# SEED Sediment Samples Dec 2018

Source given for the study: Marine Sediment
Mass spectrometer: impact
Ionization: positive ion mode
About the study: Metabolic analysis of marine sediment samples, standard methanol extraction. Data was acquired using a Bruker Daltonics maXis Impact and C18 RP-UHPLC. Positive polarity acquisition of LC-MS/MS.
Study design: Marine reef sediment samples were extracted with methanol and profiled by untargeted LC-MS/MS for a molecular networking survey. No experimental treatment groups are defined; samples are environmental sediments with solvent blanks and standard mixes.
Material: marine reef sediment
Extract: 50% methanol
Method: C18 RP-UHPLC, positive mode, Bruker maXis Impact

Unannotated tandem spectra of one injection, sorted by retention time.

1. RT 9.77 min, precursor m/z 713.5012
{"peaks": {"713.5013": 100}}

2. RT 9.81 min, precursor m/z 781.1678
{"peaks": {"781.1682": 100, "779.5026": 3, "743.9858": 1, "714.5125": 2, "713.4969": 2, "650.8617": 1, "506.8494": 1, "446.8935": 2, "446.7910": 1, "336.9149": 2, "310.9208": 2, "242.9295": 2, "226.9478": 10, "218.9142": 1, "216.9177": 7, "200.9484": 6, "174.9487": 2, "158.9589": 5, "90.9740": 2}}

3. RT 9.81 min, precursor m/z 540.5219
{"peaks": {"540.5212": 96, "538.3342": 4, "537.3232": 4, "336.9164": 5, "312.2895": 15, "311.2869": 53, "285.2915": 10, "284.2875": 34, "283.2574": 29, "282.2733": 5, "274.2685": 7, "257.2611": 13, "256.2570": 61, "252.8720": 5, "226.9454": 5, "226.8695": 4, "216.9216": 2, "200.9465": 100, "184.8875": 2, "158.9618": 7, "140.9661": 2, "140.0628": 2, "70.0650": 2, "64.9760": 4}}

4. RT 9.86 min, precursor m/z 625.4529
{"peaks": {"625.4517": 100, "623.0181": 2, "622.0158": 11, "539.9967": 1, "226.9447": 1, "216.9162": 1, "158.9601": 1}}

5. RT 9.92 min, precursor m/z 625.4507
{"peaks": {"625.4488": 14, "623.0170": 26, "622.0129": 100, "558.0081": 4, "539.9949": 14, "477.9779": 3, "475.9778": 4, "393.9666": 2, "352.8908": 2, "351.9533": 2, "227.9494": 2, "226.9456": 11, "218.9156": 3, "216.9176": 9, "158.9596": 7, "90.9752": 3}}

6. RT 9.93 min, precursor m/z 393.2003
{"peaks": {"393.2009": 100, "391.1928": 7, "226.9461": 4, "158.9595": 12, "90.9747": 17}}

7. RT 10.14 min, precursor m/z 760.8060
{"peaks": {"758.5269": 4, "758.4804": 2, "757.5270": 10, "727.4999": 2, "718.7581": 3, "488.8710": 3, "430.9055": 3, "422.8744": 5, "420.8729": 13, "362.9184": 16, "354.8889": 6, "352.8908": 24, "336.9193": 4, "294.9313": 4, "285.9194": 2, "284.9023": 4, "227.9486": 3, "226.9467": 100, "218.9162": 13, "216.9185": 43, "200.9488": 11, "158.9608": 20, "90.9753": 6}}

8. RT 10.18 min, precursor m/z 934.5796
{"peaks": {"934.5804": 100, "932.6382": 10, "932.1251": 8, "931.6226": 14, "903.5508": 6, "869.0591": 5, "598.8313": 6, "592.8027": 6, "528.7606": 5, "524.8128": 9, "472.8941": 6, "456.8300": 7, "430.9062": 11, "394.8767": 11, "388.8443": 13, "378.9109": 6, "362.9230": 23, "352.8885": 8, "336.9211": 21, "326.8853": 6, "320.8541": 7, "294.9392": 6, "226.9475": 82, "218.9122": 8, "216.9196": 15, "200.9484": 33, "158.9593": 30, "90.9766": 9}}

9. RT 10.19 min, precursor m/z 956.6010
{"peaks": {"956.5942": 66, "926.0778": 7, "816.4697": 6, "744.8430": 6, "614.8163": 6, "546.8169": 9, "514.8833": 6, "488.8660": 10, "480.8308": 5, "478.8307": 6, "430.9057": 6, "422.8748": 9, "420.8802": 21, "412.8465": 7, "410.8445": 11, "378.9043": 11, "362.9189": 19, "354.8894": 8, "352.8911": 10, "342.8638": 7, "310.9214": 6, "294.9323": 8, "226.9467": 100, "218.9200": 6, "216.9185": 18, "200.9492": 20, "158.9603": 34, "90.9762": 5}}

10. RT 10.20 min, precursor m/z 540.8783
{"peaks": {"538.7859": 2, "537.5986": 2, "336.9176": 4, "312.2874": 6, "311.2881": 11, "285.2945": 2, "284.2900": 5, "283.2584": 6, "282.2724": 5, "256.2587": 24, "226.9482": 6, "226.8758": 4, "216.9184": 7, "200.9478": 100, "158.9580": 4, "90.9737": 2, "64.9774": 3}}

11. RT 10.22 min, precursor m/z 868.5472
{"peaks": {"868.5454": 100, "847.5514": 5, "837.5248": 6, "728.9269": 8, "728.4352": 5, "598.8353": 7, "592.8013": 5, "530.8387": 5, "524.8253": 5, "462.8632": 7, "456.8347": 4, "430.9027": 23, "420.8711": 4, "394.8760": 14, "388.8425": 5, "362.9167": 23, "336.9201": 16, "294.9334": 7, "264.9291": 4, "226.9459": 81, "218.9142": 7, "216.9214": 11, "200.9473": 21, "158.9603": 18, "140.0638": 6, "80.9464": 5}}

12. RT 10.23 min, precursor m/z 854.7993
{"peaks": {"851.5524": 8, "824.5342": 10, "582.8676": 16, "514.8748": 12, "488.8632": 8, "446.8947": 24, "446.8053": 7, "404.9079": 10, "379.9113": 6, "378.9041": 49, "378.8192": 10, "372.0957": 7, "362.9205": 9, "354.8852": 7, "352.8946": 6, "336.9212": 13, "310.9200": 30, "242.9332": 6, "226.9465": 100, "218.9136": 9, "217.9231": 7, "216.9169": 29, "200.9480": 32, "158.9594": 33, "90.9732": 6}}

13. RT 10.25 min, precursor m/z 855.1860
{"peaks": {"855.1852": 100, "853.5735": 6, "853.5371": 5, "825.5211": 7, "824.5105": 6, "630.8036": 3, "582.8561": 4, "514.8759": 11, "514.7928": 4, "446.8890": 9, "430.9045": 5, "412.8392": 5, "394.8735": 3, "378.9058": 35, "362.9197": 5, "354.8901": 4, "352.8888": 11, "336.9200": 5, "310.9227": 23, "294.9344": 4, "242.9378": 4, "226.9455": 47, "218.9160": 7, "216.9182": 14, "200.9473": 16, "174.9461": 4, "158.9613": 16, "90.9744": 5}}

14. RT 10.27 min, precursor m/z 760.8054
{"peaks": {"758.9824": 8, "758.5237": 6, "758.4733": 5, "758.0093": 7, "757.5213": 16, "757.0098": 10, "490.8537": 3, "488.8574": 3, "430.9009": 7, "422.8705": 5, "420.8738": 15, "362.9197": 12, "354.8929": 10, "353.8946": 3, "352.8889": 26, "352.7905": 3, "336.9218": 4, "310.9173": 3, "294.9301": 5, "284.9045": 7, "227.9500": 4, "226.9466": 100, "218.9160": 19, "217.9199": 3, "216.9192": 47, "200.9495": 8, "158.9608": 30, "90.9751": 8}}

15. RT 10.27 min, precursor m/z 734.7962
{"peaks": {"410.8565": 6, "394.8719": 8, "362.9197": 16, "336.9196": 7, "326.8937": 7, "294.9280": 7, "226.9466": 100, "218.9141": 10, "216.9158": 7, "200.9484": 30, "190.9163": 8, "158.9603": 27, "90.9722": 8}}

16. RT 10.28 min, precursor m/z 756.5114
{"peaks": {"756.5133": 71, "753.4826": 5, "733.4426": 3, "712.3503": 4, "488.8628": 3, "430.9117": 4, "422.8648": 5, "420.8770": 6, "414.8416": 4, "362.9176": 8, "354.8798": 4, "352.8923": 25, "294.9286": 7, "226.9469": 100, "218.9157": 17, "216.9182": 48, "200.9453": 8, "158.9606": 34, "90.9756": 9, "82.9429": 4}}

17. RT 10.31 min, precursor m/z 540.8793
{"peaks": {"538.2744": 3, "336.9187": 4, "311.2905": 9, "284.2896": 11, "283.2552": 4, "256.2587": 20, "226.9488": 3, "216.9174": 9, "200.9484": 100, "158.9614": 7, "90.9757": 4, "64.9770": 6}}

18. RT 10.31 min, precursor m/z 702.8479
{"peaks": {"700.9539": 4, "700.4488": 5, "699.9490": 10, "699.4580": 9, "430.9067": 6, "362.9166": 17, "310.9213": 3, "294.9291": 6, "228.9511": 3, "227.9520": 5, "226.9463": 100, "218.9104": 2, "216.9178": 5, "200.9501": 15, "158.9597": 31, "90.9744": 14}}

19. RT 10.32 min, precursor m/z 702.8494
{"peaks": {"700.9534": 3, "700.4562": 6, "699.9568": 12, "699.4507": 9, "430.9062": 5, "362.9183": 18, "294.9347": 4, "228.9501": 2, "227.9494": 3, "226.9468": 100, "216.9182": 3, "200.9483": 6, "158.9605": 25, "90.9749": 5}}

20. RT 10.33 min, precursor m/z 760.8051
{"peaks": {"758.4863": 3, "758.0129": 8, "757.5202": 3, "757.4766": 3, "757.0060": 6, "488.8811": 3, "430.9012": 4, "422.8695": 8, "420.8751": 13, "362.9194": 11, "354.8907": 7, "353.9023": 3, "352.8929": 19, "336.9240": 3, "294.9312": 6, "284.9049": 5, "252.8751": 2, "227.9487": 3, "226.9468": 100, "218.9157": 20, "216.9176": 40, "200.9485": 9, "158.9606": 19, "90.9758": 5}}

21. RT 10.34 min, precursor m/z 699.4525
{"peaks": {"699.4528": 15, "430.9062": 5, "396.8733": 3, "394.8774": 3, "362.9191": 15, "362.8412": 2, "352.8912": 2, "294.9299": 4, "232.9077": 5, "227.9477": 2, "226.9464": 100, "218.9144": 6, "216.9225": 6, "200.9493": 19, "158.9604": 20, "90.9745": 9}}

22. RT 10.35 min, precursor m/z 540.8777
{"peaks": {"539.2490": 2, "538.2693": 2, "336.9222": 4, "311.2875": 7, "302.2937": 2, "284.2884": 5, "283.2598": 8, "282.2755": 4, "268.9317": 3, "257.2592": 6, "256.2577": 13, "226.9461": 2, "218.9140": 2, "201.9481": 2, "200.9479": 100, "158.9604": 7, "90.9736": 4, "64.9773": 6}}

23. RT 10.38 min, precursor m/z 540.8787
{"peaks": {"539.2734": 4, "336.9168": 5, "312.2896": 3, "311.2893": 10, "285.2923": 2, "284.2906": 7, "283.2576": 4, "282.2723": 5, "256.2578": 15, "226.9477": 8, "226.8727": 3, "218.9183": 3, "216.9199": 3, "201.9561": 3, "200.9472": 100, "184.8898": 2, "158.9628": 3}}

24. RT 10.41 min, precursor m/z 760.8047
{"peaks": {"759.0000": 2, "757.9843": 5, "757.5319": 9, "757.4938": 6, "756.9866": 2, "625.8744": 6, "625.3741": 7, "488.8629": 5, "430.9030": 3, "422.8697": 9, "420.8767": 16, "362.9200": 11, "354.8877": 12, "352.8896": 22, "336.9176": 3, "307.2628": 2, "294.9307": 3, "284.9014": 3, "227.9483": 3, "226.9470": 100, "218.9141": 16, "216.9186": 51, "200.9499": 11, "158.9606": 17, "90.9751": 7, "80.9457": 5}}

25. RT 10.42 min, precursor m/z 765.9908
{"peaks": {"765.9894": 44, "764.4788": 5, "764.1556": 2, "763.5058": 3, "626.3745": 4, "625.8790": 8, "625.3764": 8, "494.8289": 2, "430.9007": 8, "422.8745": 6, "368.8822": 3, "362.9187": 17, "354.8892": 11, "336.9204": 3, "326.8972": 2, "310.9190": 3, "294.9333": 4, "232.9074": 4, "227.9487": 3, "226.9476": 100, "218.9169": 12, "216.9201": 16, "200.9462": 9, "158.9600": 19, "90.9750": 11}}

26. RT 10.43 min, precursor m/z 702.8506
{"peaks": {"700.9551": 11, "700.4572": 28, "699.9505": 46, "699.4517": 33, "560.3435": 3, "559.8370": 6, "559.3345": 10, "430.9065": 5, "362.9185": 9, "294.9317": 5, "228.9501": 2, "227.9498": 5, "226.9469": 100, "216.9191": 5, "200.9484": 10, "158.9605": 20, "90.9749": 12}}

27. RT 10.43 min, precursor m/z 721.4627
{"peaks": {"721.4617": 100, "719.4464": 3, "685.4305": 11, "582.3476": 3, "581.8510": 16, "581.3419": 15, "446.8830": 3, "420.8717": 3, "404.9110": 3, "378.9108": 4, "352.8896": 7, "336.9215": 9, "320.8588": 4, "310.9212": 8, "294.9333": 3, "252.8692": 3, "242.9348": 5, "226.9462": 42, "218.9146": 3, "216.9195": 15, "200.9466": 17, "174.9508": 5, "158.9605": 19, "90.9728": 5}}

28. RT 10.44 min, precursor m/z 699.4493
{"peaks": {"699.4497": 100, "697.4507": 2, "696.4518": 2, "560.8356": 2, "560.3392": 5, "559.8402": 12, "559.3342": 23, "430.9054": 7, "420.8806": 2, "362.9185": 12, "328.8857": 2, "294.9342": 6, "232.9052": 3, "227.9449": 3, "226.9463": 95, "218.9196": 2, "216.9172": 5, "200.9468": 13, "190.9178": 3, "158.9603": 24, "90.9756": 9}}

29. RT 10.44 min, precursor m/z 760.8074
{"peaks": {"758.5236": 3, "757.9715": 3, "757.5280": 3, "699.4515": 2, "625.9000": 2, "488.8624": 5, "430.9047": 5, "422.8743": 8, "420.8768": 19, "362.9180": 14, "354.8861": 9, "352.8905": 26, "336.9196": 5, "294.9316": 5, "284.9094": 3, "227.9511": 5, "226.9471": 100, "218.9165": 18, "216.9189": 51, "200.9461": 7, "158.9606": 28, "90.9745": 8, "80.9472": 3}}

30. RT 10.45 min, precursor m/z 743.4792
{"peaks": {"743.4802": 32, "712.4468": 6, "677.9296": 8, "677.4417": 4, "603.3506": 9, "472.8889": 16, "412.8536": 4, "404.9073": 21, "402.8246": 4, "362.9121": 5, "352.8885": 6, "342.8609": 8, "337.9250": 7, "336.9185": 59, "334.8299": 4, "284.9066": 5, "270.9643": 4, "266.8391": 5, "264.9234": 4, "226.9467": 48, "218.9159": 11, "216.9182": 35, "206.8942": 7, "201.9489": 4, "200.9482": 100, "158.9602": 18, "90.9764": 13}}

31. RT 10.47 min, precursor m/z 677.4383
{"peaks": {"677.4370": 37, "675.4061": 3, "537.8184": 6, "537.3208": 10, "410.8470": 2, "404.9012": 5, "352.8966": 3, "342.8655": 3, "337.9274": 3, "336.9189": 20, "276.8747": 3, "274.8759": 2, "226.9480": 15, "218.9144": 4, "216.9187": 17, "200.9483": 100, "158.9610": 9, "90.9745": 5, "80.9456": 2, "64.9751": 3}}

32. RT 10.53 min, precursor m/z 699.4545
{"peaks": {"699.4577": 5, "697.6057": 3, "697.4235": 2, "430.9043": 5, "394.8868": 2, "362.9179": 14, "336.9204": 3, "294.9319": 5, "232.9107": 3, "227.9477": 2, "226.9473": 100, "218.9172": 6, "216.9215": 5, "200.9484": 8, "158.9611": 42, "90.9746": 12}}

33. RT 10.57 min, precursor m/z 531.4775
{"peaks": {"531.4769": 100, "226.9466": 12, "216.9190": 2, "200.9480": 24, "192.9169": 2, "190.9192": 3, "158.9605": 26, "90.9757": 8, "64.9755": 4}}

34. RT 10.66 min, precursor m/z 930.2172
{"peaks": {"930.2094": 100, "892.0814": 3, "666.8270": 2, "592.8074": 2, "556.8464": 4, "520.8157": 2, "498.8904": 4, "488.8611": 6, "478.8433": 2, "430.9071": 5, "422.8746": 5, "420.8770": 12, "410.8401": 3, "394.8786": 3, "384.8452": 2, "362.9198": 5, "354.8899": 4, "352.8895": 9, "336.9228": 6, "326.8938": 4, "294.9336": 3, "284.9014": 3, "226.9478": 46, "218.9130": 4, "216.9183": 13, "200.9487": 13, "158.9620": 11, "90.9751": 2}}

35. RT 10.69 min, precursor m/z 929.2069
{"peaks": {"929.2136": 36, "892.0781": 6, "891.5614": 5, "590.8080": 9, "588.8040": 6, "556.8397": 5, "488.8635": 10, "462.8708": 6, "454.8353": 7, "452.8385": 5, "430.9029": 14, "422.8753": 6, "420.8737": 23, "394.8759": 10, "384.8474": 5, "378.9093": 7, "362.9179": 12, "352.8932": 24, "336.9216": 8, "294.9365": 11, "284.9038": 5, "227.9529": 9, "226.9479": 100, "218.9169": 11, "216.9181": 34, "200.9474": 20, "158.9609": 18, "90.9756": 9}}

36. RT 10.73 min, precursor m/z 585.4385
{"peaks": {"585.4404": 100, "583.3956": 5, "583.3651": 4, "582.3918": 6, "529.3755": 8, "336.9220": 4, "252.8697": 5, "226.9498": 28, "216.9185": 7, "200.9493": 20, "190.9191": 8, "158.9601": 31, "107.9637": 5, "90.9745": 7, "80.9470": 5}}

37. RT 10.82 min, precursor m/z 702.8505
{"peaks": {"700.9590": 5, "700.4592": 4, "430.9029": 5, "362.9211": 12, "294.9339": 8, "227.9514": 4, "226.9478": 100, "216.9198": 3, "200.9485": 4, "158.9611": 31, "90.9752": 9}}

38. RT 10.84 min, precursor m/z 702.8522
{"peaks": {"700.4530": 2, "430.9049": 6, "362.9200": 12, "294.9315": 5, "228.9535": 2, "227.9516": 4, "226.9476": 100, "216.9200": 4, "200.9481": 5, "158.9608": 28, "90.9744": 9}}

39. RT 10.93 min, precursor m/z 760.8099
{"peaks": {"758.5195": 2, "488.8645": 5, "430.9109": 7, "422.8780": 5, "420.8779": 15, "362.9217": 11, "354.8882": 9, "352.8917": 22, "336.9218": 3, "294.9336": 9, "286.8997": 3, "284.9033": 5, "227.9486": 4, "226.9478": 100, "218.9154": 12, "216.9187": 49, "200.9484": 5, "158.9608": 24, "90.9720": 3}}

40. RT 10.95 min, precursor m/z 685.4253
{"peaks": {"685.4255": 100, "352.8956": 1, "344.8614": 1, "284.9048": 1, "226.9475": 6, "218.9163": 3, "216.9183": 7, "206.8883": 1, "200.9491": 2, "158.9633": 2, "90.9750": 1}}

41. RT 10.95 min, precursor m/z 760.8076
{"peaks": {"757.5207": 2, "430.9035": 4, "422.8769": 8, "421.8766": 3, "420.8805": 16, "362.9183": 13, "354.8906": 10, "352.8923": 29, "336.9218": 2, "294.9352": 4, "284.9095": 4, "227.9536": 4, "226.9476": 100, "218.9159": 19, "217.9251": 2, "216.9201": 53, "200.9498": 5, "158.9608": 19, "101.0701": 14, "90.9754": 9}}

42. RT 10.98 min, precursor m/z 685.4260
{"peaks": {"685.4260": 100, "226.9487": 1, "216.9194": 1}}

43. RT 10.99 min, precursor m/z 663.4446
{"peaks": {"609.3843": 3, "608.3853": 20, "607.3826": 43, "553.3287": 3, "552.3230": 28, "551.3199": 71, "497.2680": 6, "496.2637": 33, "495.2590": 100, "441.1915": 4, "440.2010": 9, "439.1975": 30, "383.1360": 6, "362.9210": 3, "336.9208": 3, "312.2930": 2, "311.2901": 11, "226.9476": 38, "216.9170": 7, "200.9476": 18, "158.9626": 16, "136.0605": 4, "90.9761": 4}}

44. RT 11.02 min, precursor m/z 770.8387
{"peaks": {"498.8936": 3, "430.9065": 17, "363.9270": 3, "362.9203": 18, "294.9342": 8, "243.9358": 2, "227.9514": 3, "226.9482": 100, "216.9200": 4, "200.9488": 7, "158.9618": 19, "90.9762": 3}}

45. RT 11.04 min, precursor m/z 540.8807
{"peaks": {"538.3411": 3, "538.2463": 3, "336.9234": 4, "312.2920": 5, "311.2920": 12, "284.2898": 6, "283.2582": 3, "282.2733": 5, "256.2571": 9, "226.9449": 7, "216.9216": 5, "201.9525": 5, "200.9491": 100, "158.9613": 8, "64.9765": 4}}

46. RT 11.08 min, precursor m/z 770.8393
{"peaks": {"498.8942": 4, "430.9041": 11, "362.9216": 27, "294.9360": 6, "227.9520": 4, "226.9480": 100, "216.9201": 5, "200.9463": 4, "158.9613": 17, "90.9737": 3}}

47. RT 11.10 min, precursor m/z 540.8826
{"peaks": {"336.9196": 4, "311.2906": 8, "284.2914": 7, "283.2600": 8, "282.2733": 3, "257.2597": 4, "256.2587": 11, "226.9499": 3, "218.9170": 4, "216.9210": 5, "208.8877": 3, "200.9486": 100, "158.9633": 5, "134.9983": 2, "90.9753": 3, "64.9768": 4}}

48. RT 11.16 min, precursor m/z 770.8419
{"peaks": {"430.9062": 12, "362.9204": 26, "294.9378": 5, "226.9485": 100, "216.9191": 3, "200.9498": 5, "158.9621": 22, "90.9743": 5}}

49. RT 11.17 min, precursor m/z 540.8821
{"peaks": {"538.5886": 3, "538.5298": 3, "538.3309": 3, "336.9241": 7, "312.2951": 4, "311.2931": 7, "285.2957": 4, "284.2917": 5, "283.2603": 7, "282.2746": 3, "274.2716": 3, "256.2608": 12, "226.9483": 6, "216.9220": 6, "208.8896": 3, "200.9498": 100, "158.9592": 3, "134.9989": 3, "64.9765": 10}}

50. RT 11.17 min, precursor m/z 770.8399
{"peaks": {"430.9056": 10, "362.9215": 19, "294.9343": 8, "227.9519": 4, "226.9480": 100, "216.9186": 5, "200.9493": 3, "158.9622": 17, "90.9750": 4}}

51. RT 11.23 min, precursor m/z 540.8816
{"peaks": {"539.2939": 3, "539.2541": 3, "336.9168": 6, "311.2878": 8, "284.2916": 6, "283.2611": 5, "282.2753": 7, "266.9816": 4, "256.2603": 10, "226.9467": 5, "216.9253": 4, "208.8873": 4, "200.9495": 100, "158.9626": 3, "90.9755": 3, "64.9768": 5}}
